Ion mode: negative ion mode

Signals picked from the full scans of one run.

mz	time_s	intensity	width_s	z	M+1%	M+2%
164.893	368	3.4e1	42	-	-	-
606.244	368	3.3e1	6	-	-	-
494.176	368	2.7e1	6	-	-	-
647.270	369	1.5e2	4	-	-	-
659.233	369	5.6e1	8	-	-	-
791.316	369	5.3e1	4	-	-	-
807.305	369	4.4e1	6	-	-	-
615.246	370	4.1e1	5	-	-	-
661.252	371	3.8e2	5	1	62	-
663.264	374	2.0e2	9	1	34	-
635.265	374	4.8e1	8	-	-	-
645.253	374	4.7e1	5	-	-	-
601.267	374	4.1e1	14	-	-	-
603.251	374	3.7e1	7	-	-	-
519.316	375	8.7e1	6	-	-	-
649.278	375	6.4e1	12	-	-	-
455.118	375	5.8e1	5	-	-	-
650.271	375	3.1e1	8	-	-	-
561.320	375	2.9e1	23	-	-	-
457.133	377	6.7e1	4	-	-	-
677.282	379	1.7e2	7	-	-	-
640.106	379	1.3e2	10	-	-	-
693.276	379	1.0e2	8	1	44	-
553.123	379	1.0e2	7	1	42	-
595.113	379	9.7e1	8	-	-	-
557.117	379	7.7e1	8	-	-	-
597.109	379	6.5e1	8	-	-	-
743.020	379	4.4e1	4	-	-	-
612.106	379	3.4e1	6	-	-	-
630.075	379	3.2e1	7	-	-	-
659.036	379	3.2e1	10	-	-	-
471.118	379	3.1e1	5	-	-	-
669.072	380	1.1e2	6	1	37	-
668.075	380	7.6e1	6	-	-	-
665.079	380	5.5e1	8	-	-	-
834.330	380	3.8e1	4	-	-	-
550.115	380	2.7e1	7	-	-	-
619.082	380	2.7e1	9	-	-	-
1083.395	381	4.5e2	6	1	51	22
937.230	381	3.1e2	4	1	44	-
223.095	381	2.7e2	7	-	-	-
641.117	381	2.5e2	7	1	38	58
1139.310	381	1.5e2	4	1	59	52
934.222	381	1.4e2	5	1	89	-
667.073	381	8.6e1	8	-	-	-
135.117	381	7.9e1	5	-	-	-
623.083	381	6.2e1	9	-	-	-
645.118	381	6.1e1	8	1	49	-
622.079	381	4.5e1	9	-	-	-
1219.470	381	3.7e1	8	-	-	-
559.115	381	2.9e1	16	-	-	-
755.112	381	2.9e1	11	-	-	-
179.105	382	4.7e2	5	1	15	-
453.212	382	3.2e2	4	1	32	-
339.108	382	2.8e2	5	1	19	-
735.145	382	1.6e2	4	-	-	-
499.220	382	9.7e1	4	-	-	-
625.089	382	6.6e1	9	-	-	-
133.015	382	6.6e1	4	-	-	-
438.027	382	5.5e1	4	-	-	-
1171.466	382	5.1e1	4	-	-	-
263.077	382	4.1e1	5	-	-	-
520.146	382	2.9e1	5	-	-	-
629.261	383	6.5e2	5	1	38	26
675.263	383	1.5e2	6	1	41	-
775.146	383	3.3e1	8	-	-	-
691.258	384	1.5e2	9	1	48	-
679.266	384	5.4e1	7	-	-	-
605.354	384	3.1e1	7	-	-	-
519.317	385	4.7e1	6	-	-	-
685.186	385	4.3e1	5	-	-	-
723.244	385	3.1e1	10	-	-	-
636.261	386	3.1e1	7	-	-	-
617.263	388	5.5e1	12	1	43	-
601.256	389	3.4e1	10	1	47	-
615.249	391	8.4e1	10	-	-	-
633.256	392	6.5e1	8	1	54	-
616.248	392	5.9e1	8	-	-	-
644.200	392	4.4e1	5	-	-	-
631.243	392	3.5e1	9	-	-	-
301.117	392	3.4e1	5	-	-	-
599.249	395	6.1e1	13	-	-	-
662.236	396	1.3e2	7	1	49	28
223.099	396	9.5e1	4	-	-	-
395.026	396	6.2e1	5	-	-	-
351.038	396	4.2e1	8	-	-	-
164.894	396	3.7e1	67	-	-	-
179.106	397	1.9e2	6	-	-	-
135.118	397	3.0e1	4	-	-	-
225.111	399	3.8e1	7	-	-	-
629.259	400	2.7e1	10	-	-	-
156.893	401	3.5e1	50	-	-	-
689.240	402	7.8e1	11	-	-	-
647.268	402	4.3e1	5	-	-	-
603.339	402	4.1e1	10	-	-	-
645.254	403	8.9e1	15	1	53	-
689.253	403	8.1e1	9	1	47	-
315.137	403	2.7e1	7	-	-	-
797.290	404	3.8e1	10	-	-	-
797.271	406	3.9e1	6	1	54	-
